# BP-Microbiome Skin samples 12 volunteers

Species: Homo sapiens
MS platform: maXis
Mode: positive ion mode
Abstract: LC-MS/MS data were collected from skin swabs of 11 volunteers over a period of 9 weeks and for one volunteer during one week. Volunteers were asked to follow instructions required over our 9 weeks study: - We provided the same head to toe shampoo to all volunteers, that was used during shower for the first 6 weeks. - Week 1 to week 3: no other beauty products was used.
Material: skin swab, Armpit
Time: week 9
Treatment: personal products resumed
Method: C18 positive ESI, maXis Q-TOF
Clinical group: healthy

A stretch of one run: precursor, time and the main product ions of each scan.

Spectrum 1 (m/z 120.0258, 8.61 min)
{103.0394, 24}
{111.0175, 100}
{116.9833, 41}
{117.9615, 46}

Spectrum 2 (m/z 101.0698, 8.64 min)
{100.0765, 23}
{100.5109, 39}
{101.0703, 100}

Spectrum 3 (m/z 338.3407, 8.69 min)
{79.0535, 27}
{98.1046, 35}
{139.1108, 28}
{149.1277, 18}
{178.9971, 21}
{184.1697, 28}
{185.1665, 12}
{243.2287, 32}
{261.2567, 28}
{270.9785, 17}
{296.3028, 38}
{296.9156, 30}
{304.3189, 17}
{321.3155, 47}
{323.0368, 11}
{324.2635, 10}
{324.8866, 7}
{338.3372, 100}

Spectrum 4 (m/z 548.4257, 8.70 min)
{95.0096, 42}
{99.0807, 51}
{115.1117, 100}
{117.0994, 32}
{161.1389, 58}
{173.1543, 83}
{193.1385, 57}
{231.1985, 45}
{232.1865, 41}
{234.1779, 34}
{269.7233, 42}
{278.8393, 47}
{289.2213, 43}
{291.1650, 33}
{301.2128, 55}
{342.7731, 37}
{347.2928, 32}
{352.8047, 29}
{352.8980, 33}
{381.8384, 44}
{382.7791, 35}
{397.2214, 43}
{398.8237, 36}
{413.2651, 77}
{414.2504, 34}
{423.3426, 35}
{429.2776, 32}
{446.7044, 33}
{482.8646, 46}
{503.0963, 43}
{505.4667, 47}
{534.4567, 31}
{537.0149, 37}
{539.9080, 37}
{540.4016, 39}
{545.3761, 42}

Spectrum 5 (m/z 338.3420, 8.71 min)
{114.0901, 43}
{128.1426, 5}
{142.1210, 23}
{197.2013, 40}
{219.2086, 32}
{221.2234, 39}
{237.2175, 33}
{266.2606, 45}
{291.2361, 5}
{305.1898, 40}
{322.3295, 38}
{338.3450, 100}

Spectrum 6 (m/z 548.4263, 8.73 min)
{81.0320, 28}
{90.9746, 24}
{101.0573, 24}
{101.0956, 29}
{115.1103, 68}
{117.0909, 53}
{147.0544, 27}
{158.9634, 26}
{159.1389, 25}
{173.1528, 100}
{173.1937, 29}
{185.1367, 26}
{191.1626, 30}
{204.1567, 35}
{214.1620, 31}
{231.1959, 62}
{243.1739, 31}
{251.2143, 26}
{269.7232, 28}
{270.2262, 33}
{289.2394, 29}
{291.2259, 40}
{298.7354, 26}
{302.2142, 29}
{327.7584, 29}
{330.2327, 25}
{375.2977, 26}
{390.8287, 34}
{407.3002, 26}
{447.3051, 26}
{496.8995, 26}
{528.7225, 30}
{540.4034, 25}
{540.9142, 27}
{542.3855, 27}
{542.8856, 29}

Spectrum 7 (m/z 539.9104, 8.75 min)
{81.0311, 45}
{82.9435, 49}
{101.0973, 44}
{102.0951, 47}
{115.1112, 79}
{117.0897, 59}
{120.9860, 50}
{162.9101, 57}
{173.1517, 100}
{174.1552, 37}
{175.1324, 33}
{184.8885, 44}
{194.1314, 47}
{206.8983, 48}
{231.1925, 58}
{231.8988, 33}
{233.1780, 48}
{235.1827, 36}
{269.7166, 51}
{271.8429, 40}
{278.8225, 36}
{282.2787, 44}
{313.2014, 68}
{327.2016, 56}
{336.9168, 39}
{371.1577, 47}
{376.7780, 37}
{405.8051, 47}
{407.3002, 81}
{413.2635, 37}
{445.3187, 41}
{470.8098, 42}
{521.4161, 39}
{523.4335, 44}
{524.9901, 58}
{537.3325, 38}

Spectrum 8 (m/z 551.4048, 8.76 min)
{81.0311, 39}
{101.1000, 45}
{115.1114, 81}
{119.0998, 34}
{148.9238, 34}
{173.1569, 52}
{185.1340, 36}
{203.1638, 40}
{213.1701, 36}
{214.1542, 83}
{232.2047, 30}
{233.1740, 89}
{242.8443, 32}
{243.1731, 100}
{249.2050, 29}
{251.1765, 48}
{252.8238, 32}
{261.2083, 36}
{269.7104, 32}
{272.6957, 30}
{280.9077, 29}
{291.2056, 34}
{298.7405, 35}
{313.1838, 36}
{333.2125, 32}
{347.2770, 29}
{359.2711, 36}
{427.3233, 30}
{429.2805, 30}
{483.3755, 45}
{487.3215, 31}
{491.1909, 32}
{540.4152, 39}
{542.3393, 40}
{542.3887, 48}
{548.4608, 36}

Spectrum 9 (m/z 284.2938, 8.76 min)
{90.9746, 91}
{91.9785, 71}
{111.1180, 65}
{216.9218, 100}
{216.9511, 46}
{217.0038, 70}
{231.1456, 22}
{233.8980, 48}
{238.0020, 72}
{243.9142, 84}
{247.1256, 55}
{247.8950, 80}
{248.8568, 9}
{256.8858, 68}
{261.8964, 75}
{263.8947, 83}
{269.2108, 70}

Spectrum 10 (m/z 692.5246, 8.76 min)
{89.9649, 34}
{133.0858, 35}
{184.8879, 46}
{221.1466, 38}
{226.8679, 33}
{243.2410, 30}
{248.9477, 33}
{255.2476, 32}
{255.3143, 38}
{275.1271, 38}
{283.2695, 53}
{284.2626, 29}
{301.2195, 43}
{302.8364, 40}
{302.8606, 33}
{324.9187, 35}
{346.2376, 49}
{359.7385, 30}
{414.2704, 28}
{419.2418, 32}
{420.8185, 27}
{420.8904, 31}
{429.7224, 40}
{439.0777, 32}
{455.9444, 28}
{496.7357, 31}
{524.6668, 36}
{534.2266, 29}
{556.7715, 28}
{579.7057, 31}
{606.8678, 30}
{638.3781, 28}
{645.0050, 39}
{683.3946, 33}
{689.5092, 35}
{692.5172, 100}

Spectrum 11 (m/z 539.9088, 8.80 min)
{77.0791, 43}
{109.1028, 53}
{115.1136, 60}
{116.1160, 100}
{117.0914, 50}
{145.1200, 55}
{173.1554, 94}
{175.0085, 44}
{175.0980, 63}
{175.1243, 50}
{199.1262, 54}
{206.9152, 38}
{214.1534, 55}
{216.9332, 36}
{231.1875, 96}
{233.1807, 34}
{243.1816, 45}
{243.9480, 43}
{249.2108, 33}
{284.8155, 49}
{291.2153, 41}
{298.7297, 62}
{307.8344, 44}
{314.1973, 33}
{342.7650, 52}
{347.2717, 59}
{365.1346, 43}
{370.9083, 33}
{403.0181, 33}
{469.7314, 33}
{493.0510, 37}
{495.3711, 41}
{513.7136, 65}
{520.4534, 40}
{523.2735, 35}
{536.5946, 36}

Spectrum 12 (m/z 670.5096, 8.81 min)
{117.0863, 35}
{122.9903, 19}
{133.0836, 28}
{133.0996, 30}
{134.1083, 32}
{203.1380, 20}
{237.2293, 18}
{240.9949, 23}
{244.8492, 24}
{269.1876, 28}
{280.8972, 12}
{283.2621, 100}
{310.8342, 20}
{359.2027, 18}
{371.0193, 24}
{371.8123, 25}
{396.8997, 24}
{399.2358, 30}
{419.8966, 17}
{430.9134, 20}
{438.7937, 12}
{440.7072, 18}
{458.3493, 19}
{502.8499, 26}
{505.6711, 17}
{535.4624, 15}
{579.3554, 15}
{597.3112, 21}
{597.8019, 22}
{602.4185, 19}
{604.5917, 14}
{622.6337, 16}
{645.6806, 20}
{650.6910, 24}
{667.5685, 18}
{670.5137, 20}

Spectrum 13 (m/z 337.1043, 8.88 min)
{126.0361, 38}
{140.0761, 35}
{151.0907, 39}
{164.9411, 26}
{177.1084, 22}
{203.0533, 38}
{233.9223, 28}
{248.9540, 16}
{258.8875, 24}
{308.9066, 23}
{309.9241, 30}
{321.1778, 29}
{335.2950, 15}
{337.1034, 100}

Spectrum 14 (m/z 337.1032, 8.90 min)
{140.0690, 43}
{151.0980, 40}
{159.1966, 5}
{184.8906, 67}
{195.8358, 11}
{202.8495, 40}
{209.0743, 12}
{214.0824, 43}
{244.8434, 31}
{253.1431, 33}
{297.9371, 39}
{319.2853, 24}
{337.1012, 100}

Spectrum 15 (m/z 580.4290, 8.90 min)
{81.0740, 22}
{101.0953, 21}
{115.1128, 100}
{117.0879, 39}
{173.1517, 23}
{174.1578, 36}
{175.1318, 55}
{189.0713, 29}
{214.1580, 22}
{231.1949, 41}
{233.1786, 31}
{241.1990, 35}
{243.1770, 35}
{245.9115, 35}
{260.9257, 23}
{270.2215, 28}
{272.1929, 37}
{288.0762, 21}
{299.7447, 22}
{309.2316, 23}
{327.7557, 25}
{352.8531, 24}
{357.2957, 22}
{362.9202, 22}
{364.9111, 28}
{405.3128, 24}
{446.8196, 27}
{483.3581, 22}
{512.7147, 22}
{549.4828, 28}
{565.4027, 26}
{569.4355, 24}
{571.4123, 23}
{572.3956, 22}
{577.9553, 22}
{580.4308, 65}

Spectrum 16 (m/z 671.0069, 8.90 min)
{101.0913, 43}
{133.0836, 65}
{143.1038, 60}
{184.8873, 60}
{200.9457, 51}
{234.1626, 66}
{252.8491, 49}
{255.2349, 55}
{283.2635, 93}
{284.2638, 89}
{284.8228, 51}
{285.2859, 43}
{301.2644, 64}
{322.2475, 54}
{327.2924, 57}
{359.1167, 45}
{381.3257, 38}
{391.2140, 48}
{395.3653, 44}
{408.2235, 41}
{409.3449, 48}
{415.0315, 53}
{432.2853, 44}
{471.2974, 36}
{490.7901, 38}
{502.9088, 56}
{550.3965, 40}
{554.7095, 37}
{577.7594, 42}
{577.9171, 43}
{619.4000, 57}
{633.4103, 36}
{668.4688, 53}
{668.5562, 36}
{669.4406, 40}
{671.0016, 100}

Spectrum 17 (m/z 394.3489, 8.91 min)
{90.9784, 23}
{104.0710, 13}
{107.0714, 21}
{116.0541, 22}
{140.0667, 21}
{156.1488, 21}
{158.0949, 9}
{158.9618, 41}
{158.9835, 21}
{168.0365, 34}
{171.8047, 20}
{172.1176, 19}
{184.8795, 21}
{203.2007, 10}
{208.9134, 11}
{222.9090, 22}
{224.8811, 22}
{226.9498, 33}
{264.9356, 23}
{267.0949, 21}
{280.8610, 3}
{300.6953, 13}
{309.8857, 13}
{313.2014, 19}
{322.2511, 12}
{347.0259, 13}
{349.8907, 18}
{367.1855, 11}
{379.3136, 19}
{394.3455, 100}

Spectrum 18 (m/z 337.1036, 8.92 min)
{109.1010, 34}
{132.9831, 21}
{151.1006, 36}
{161.0759, 44}
{177.1245, 36}
{190.9061, 29}
{191.9029, 32}
{198.9669, 32}
{202.8922, 34}
{252.8683, 16}
{268.9959, 41}
{289.9758, 23}
{292.2619, 25}
{335.1498, 13}
{337.1043, 100}

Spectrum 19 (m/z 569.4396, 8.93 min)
{90.9766, 40}
{111.1139, 45}
{115.1109, 99}
{118.0933, 44}
{121.1064, 41}
{151.1568, 67}
{173.1542, 100}
{174.1606, 95}
{184.8920, 72}
{185.1369, 42}
{190.8990, 51}
{203.1641, 40}
{211.2128, 37}
{231.2003, 46}
{232.1898, 48}
{233.1783, 48}
{242.1944, 35}
{249.9684, 53}
{257.2112, 52}
{280.2553, 54}
{285.0042, 38}
{299.1568, 37}
{302.8333, 43}
{304.9124, 46}
{353.8026, 36}
{366.2951, 47}
{420.7129, 40}
{425.7718, 35}
{446.7173, 44}
{457.0025, 48}
{523.4250, 44}
{535.3627, 35}
{535.5789, 42}
{537.0106, 36}
{539.5057, 46}
{567.3619, 46}

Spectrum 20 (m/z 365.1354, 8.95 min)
{89.0584, 18}
{90.9835, 27}
{158.9624, 21}
{160.9724, 26}
{184.8884, 22}
{185.8895, 17}
{216.7551, 6}
{216.9278, 17}
{226.9501, 23}
{250.9688, 13}
{252.8745, 13}
{253.8713, 18}
{296.8574, 17}
{296.8951, 11}
{298.8713, 14}
{321.0641, 20}
{365.1362, 100}

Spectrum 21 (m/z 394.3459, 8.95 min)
{141.1251, 18}
{158.9648, 36}
{172.1136, 46}
{184.8847, 30}
{185.8922, 20}
{223.8867, 31}
{226.9530, 30}
{256.9753, 15}
{258.8876, 23}
{276.7850, 24}
{281.7948, 18}
{323.2606, 26}
{325.8943, 24}
{336.7566, 8}
{347.7932, 22}
{350.2405, 25}
{351.1340, 13}
{353.7912, 23}
{357.2095, 40}
{373.8169, 34}
{375.3019, 33}
{376.7436, 33}
{377.3380, 29}
{381.4152, 4}
{394.3473, 100}

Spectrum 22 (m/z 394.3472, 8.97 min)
{116.0456, 18}
{149.0233, 15}
{151.0907, 17}
{153.1207, 9}
{184.8900, 10}
{203.0137, 3}
{208.9105, 10}
{226.9517, 10}
{227.9501, 13}
{297.0045, 15}
{305.7805, 2}
{309.1512, 11}
{311.9432, 2}
{314.2014, 5}
{314.2296, 5}
{322.2582, 11}
{323.2654, 11}
{324.2454, 13}
{325.7972, 13}
{327.8313, 12}
{334.2693, 11}
{341.0563, 15}
{375.3113, 14}
{394.3475, 100}

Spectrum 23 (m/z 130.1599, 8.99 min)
{111.0176, 65}
{116.9726, 27}
{120.0281, 25}
{130.1607, 100}

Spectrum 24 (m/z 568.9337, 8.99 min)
{101.0974, 31}
{111.0866, 32}
{115.1109, 81}
{117.0906, 33}
{117.9594, 41}
{152.1728, 35}
{161.0809, 29}
{173.1532, 100}
{177.1637, 49}
{185.1355, 34}
{223.8867, 29}
{228.8936, 32}
{232.1806, 41}
{233.1752, 39}
{248.8789, 29}
{260.2488, 29}
{265.0199, 30}
{269.7103, 29}
{273.1130, 29}
{280.2619, 37}
{292.2244, 29}
{294.9493, 39}
{296.8694, 32}
{333.1584, 33}
{362.9247, 32}
{365.2988, 35}
{387.3040, 30}
{394.1727, 32}
{405.3651, 35}
{430.9145, 30}
{432.8231, 32}
{441.2885, 40}
{459.4150, 32}
{463.3691, 36}
{549.4599, 39}
{553.5073, 32}

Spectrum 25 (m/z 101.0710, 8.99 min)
{101.0722, 100}

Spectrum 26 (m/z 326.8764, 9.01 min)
{90.9758, 56}
{120.9882, 55}
{158.9627, 100}
{176.9736, 44}
{182.8931, 28}
{183.7976, 12}
{204.8590, 36}
{233.9042, 26}
{239.8826, 41}
{252.8365, 13}
{279.9091, 36}
{282.8803, 45}
{283.3118, 49}
{287.1694, 25}
{293.2344, 45}
{299.1909, 32}
{300.8851, 22}
{325.2450, 17}

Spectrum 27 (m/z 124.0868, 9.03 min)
{98.8868, 10}
{124.0880, 100}

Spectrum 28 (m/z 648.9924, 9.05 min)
{125.1315, 36}
{133.0837, 30}
{165.1657, 46}
{171.1018, 39}
{184.8964, 47}
{206.8925, 24}
{223.0988, 39}
{226.9695, 32}
{237.1377, 49}
{238.9043, 26}
{239.2362, 26}
{252.2297, 27}
{255.2887, 53}
{270.8243, 24}
{281.1874, 34}
{283.2630, 100}
{284.2625, 26}
{285.2655, 28}
{313.8558, 32}
{336.2273, 28}
{353.8767, 37}
{357.7727, 30}
{367.7835, 27}
{369.1916, 30}
{424.7584, 34}
{436.7145, 25}
{440.3904, 28}
{460.8983, 25}
{464.3873, 32}
{517.6233, 30}
{556.8742, 40}
{567.7823, 35}
{608.7443, 28}
{622.4111, 25}
{639.9807, 52}
{640.9819, 29}

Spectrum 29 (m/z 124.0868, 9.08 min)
{123.0899, 23}
{123.9648, 7}
{124.0362, 16}
{124.0876, 100}

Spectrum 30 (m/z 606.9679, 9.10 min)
{99.0787, 42}
{111.1180, 35}
{115.1103, 67}
{116.1183, 34}
{117.0898, 100}
{123.1163, 37}
{159.1314, 36}
{173.1541, 82}
{175.1345, 90}
{184.9825, 36}
{185.1367, 36}
{214.1546, 68}
{227.2016, 37}
{232.2259, 34}
{241.1311, 39}
{241.2021, 48}
{243.1687, 61}
{251.1891, 34}
{252.1605, 35}
{269.7198, 72}
{271.7119, 36}
{276.8907, 32}
{282.8468, 33}
{299.2380, 70}
{299.7344, 35}
{306.8835, 35}
{307.2492, 35}
{352.7971, 32}
{371.2514, 36}
{402.7276, 38}
{427.3121, 35}
{442.8221, 37}
{532.8079, 32}
{549.7345, 34}
{597.9526, 49}
{606.9741, 72}

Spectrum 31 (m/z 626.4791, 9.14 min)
{115.0732, 34}
{184.8896, 66}
{189.0056, 34}
{189.1478, 46}
{190.9016, 42}
{193.1190, 57}
{218.9173, 36}
{232.0471, 39}
{242.9310, 38}
{265.1815, 38}
{273.1883, 39}
{283.2622, 100}
{284.2668, 66}
{298.7439, 48}
{311.7641, 36}
{320.9569, 36}
{322.7936, 44}
{332.2624, 38}
{343.7710, 36}
{407.2772, 45}
{420.8776, 35}
{424.7874, 43}
{425.3489, 34}
{456.1226, 35}
{462.7954, 48}
{462.8425, 40}
{488.7750, 35}
{489.8700, 46}
{500.7444, 42}
{528.6677, 49}
{533.8682, 43}
{557.0764, 41}
{561.3683, 37}
{623.0465, 54}
{624.5410, 35}
{626.4830, 49}

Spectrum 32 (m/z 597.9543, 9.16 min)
{89.0565, 41}
{99.0906, 49}
{115.1113, 87}
{117.0935, 100}
{157.1191, 41}
{158.9642, 79}
{173.1537, 41}
{174.1526, 42}
{175.1339, 50}
{176.1367, 48}
{185.1313, 39}
{191.1674, 44}
{212.1757, 65}
{214.1645, 53}
{215.1366, 46}
{226.9477, 64}
{233.1747, 77}
{258.8235, 45}
{269.7196, 43}
{272.2101, 52}
{284.8060, 36}
{299.2527, 44}
{308.2501, 39}
{328.2597, 47}
{369.3180, 43}
{387.9496, 36}
{394.8240, 39}
{507.5961, 37}
{524.3983, 40}
{538.4484, 39}
{563.4570, 36}
{565.4973, 41}
{581.7609, 38}
{589.8633, 38}
{595.4286, 36}
{595.4869, 44}

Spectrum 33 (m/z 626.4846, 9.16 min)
{101.0653, 31}
{111.9473, 23}
{117.0908, 27}
{133.0884, 19}
{173.1545, 24}
{177.1110, 31}
{184.8910, 20}
{205.1066, 25}
{216.9219, 32}
{226.9637, 31}
{241.2515, 25}
{282.2888, 23}
{283.2629, 100}
{284.2583, 27}
{285.8188, 31}
{291.7351, 28}
{295.0925, 20}
{296.8504, 22}
{368.7566, 24}
{371.7862, 26}
{372.2310, 23}
{378.7757, 26}
{414.8047, 26}
{440.9876, 38}
{444.3503, 29}
{458.6779, 24}
{475.0249, 19}
{490.7681, 22}
{544.8143, 19}
{545.3852, 20}
{558.7904, 21}
{563.3578, 20}
{605.1844, 23}
{623.5082, 35}
{623.9451, 21}
{626.4861, 41}

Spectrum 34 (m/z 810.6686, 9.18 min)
{98.0682, 99}
{101.1113, 84}
{113.1345, 64}
{115.0711, 64}
{161.1287, 70}
{209.0053, 75}
{218.1826, 67}
{226.9456, 71}
{268.0835, 74}
{290.6834, 68}
{302.7153, 100}
{308.2291, 64}
{311.6624, 68}
{327.7592, 62}
{411.9431, 70}
{464.7176, 68}
{474.3665, 75}
{504.3185, 66}
{505.3994, 64}
{555.7119, 64}
{565.5208, 78}
{569.8784, 70}
{609.6329, 78}
{666.4504, 64}
{671.0565, 79}
{672.7570, 67}
{679.4559, 99}
{700.6093, 89}
{709.1381, 63}
{715.5208, 79}
{719.8397, 79}
{747.7107, 78}
{788.5770, 64}
{807.7277, 67}
{808.7280, 75}
{810.6630, 88}

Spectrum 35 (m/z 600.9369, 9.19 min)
{76.0755, 51}
{89.0603, 46}
{100.0924, 63}
{115.0722, 45}
{115.1150, 60}
{116.1162, 56}
{117.0937, 99}
{134.1224, 64}
{161.0934, 45}
{173.1461, 60}
{205.1037, 48}
{216.9247, 48}
{226.9517, 100}
{233.1871, 53}
{242.2034, 65}
{244.0632, 49}
{255.2301, 47}
{270.2131, 56}
{283.2581, 86}
{289.2346, 59}
{291.2226, 59}
{296.9874, 51}
{330.2544, 63}
{347.2871, 48}
{349.8758, 49}
{350.8022, 54}
{457.2995, 54}
{462.3594, 52}
{482.8556, 49}
{485.3136, 55}
{486.7774, 58}
{517.8001, 49}
{530.8365, 53}
{558.7057, 53}
{598.4605, 62}
{598.6246, 60}

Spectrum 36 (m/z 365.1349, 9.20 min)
{115.0838, 31}
{135.0240, 27}
{158.9583, 34}
{164.9155, 23}
{184.8847, 57}
{218.8672, 19}
{229.8869, 32}
{244.8463, 29}
{252.8858, 28}
{252.9975, 13}
{254.8665, 23}
{262.9395, 41}
{296.8672, 34}
{319.2780, 26}
{321.3201, 33}
{344.8405, 28}
{349.2511, 33}
{363.1851, 33}
{365.1370, 100}

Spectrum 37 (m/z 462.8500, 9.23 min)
{129.0918, 32}
{158.9666, 100}
{190.0456, 50}
{200.8640, 37}
{222.1736, 32}
{226.9533, 43}
{227.9531, 32}
{229.2124, 45}
{261.0670, 46}
{268.8294, 40}
{294.9355, 32}
{296.8607, 42}
{300.8057, 31}
{346.7853, 30}
{349.2589, 22}
{353.2565, 28}
{387.1199, 31}
{396.9559, 26}
{414.9060, 40}
{414.9465, 22}
{415.1045, 10}
{418.8186, 45}
{421.3529, 23}
{432.7649, 24}
{459.2912, 25}
{461.2872, 35}

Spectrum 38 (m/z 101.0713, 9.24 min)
{100.5125, 70}
{101.0729, 100}
{101.5075, 57}

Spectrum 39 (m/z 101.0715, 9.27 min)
{101.0707, 100}

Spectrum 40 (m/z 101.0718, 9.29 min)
{97.0099, 24}
{101.0707, 100}
